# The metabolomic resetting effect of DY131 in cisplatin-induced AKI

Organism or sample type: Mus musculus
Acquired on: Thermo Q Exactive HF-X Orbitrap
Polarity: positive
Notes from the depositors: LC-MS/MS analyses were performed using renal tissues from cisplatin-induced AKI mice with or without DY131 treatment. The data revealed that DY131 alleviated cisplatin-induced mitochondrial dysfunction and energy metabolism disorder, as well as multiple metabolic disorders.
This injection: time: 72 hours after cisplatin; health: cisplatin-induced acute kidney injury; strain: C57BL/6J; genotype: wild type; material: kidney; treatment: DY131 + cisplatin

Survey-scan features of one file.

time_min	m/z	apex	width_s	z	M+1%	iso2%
0.39	492.3	4.0e4	4	-	-	-
0.39	257.3	1.4e4	16	-	-	-
0.40	362.1	7.2e4	3	-	-	-
0.40	445.4	2.7e4	4	-	-	-
0.42	208.2	1.8e5	5	-	-	-
0.42	282.1	7.3e4	4	-	-	-
0.42	150.1	1.2e4	6	-	-	-
0.43	323.1	1.2e4	5	-	-	-
0.43	206.1	1.1e4	11	-	-	-
0.45	336.3	2.4e4	4	-	-	-
0.45	296.1	1.9e4	7	-	-	-
0.45	368.3	1.1e4	7	-	-	-
0.47	252.1	2.5e4	5	-	-	-
0.47	265.1	1.8e4	4	-	-	-
0.48	364.1	5.6e4	3	-	-	-
0.48	80.0	3.6e4	8	-	-	-
0.50	920.8	1.5e5	3	-	-	-
0.50	944.8	1.4e5	3	-	-	-
0.50	896.8	1.2e5	3	1	69	-
0.50	918.8	8.5e4	3	-	-	-
0.50	922.8	7.1e4	4	-	-	-
0.50	187.1	5.7e4	14	-	-	-
0.51	686.6	3.8e5	3	-	-	-
0.51	688.6	2.6e5	3	-	-	-
0.51	656.5	2.3e5	4	-	-	-
0.51	538.2	2.1e5	4	-	-	-
0.51	293.2	1.9e5	6	-	-	-
0.51	322.1	1.6e5	4	-	-	-
0.51	607.4	1.5e5	3	-	-	-
0.51	248.1	1.1e5	5	-	-	-
0.51	898.8	1.0e5	4	1	54	-
0.51	535.4	7.4e4	4	-	-	-
0.51	308.0	7.1e4	4	-	-	-
0.51	649.5	6.5e4	4	-	-	-
0.51	671.5	6.1e4	3	-	-	-
0.51	201.2	4.8e4	5	-	-	-
0.51	504.3	4.7e4	7	-	-	-
0.51	759.2	4.4e4	5	-	-	-
0.51	873.8	4.2e4	4	-	-	-
0.51	846.7	4.0e4	6	-	-	-
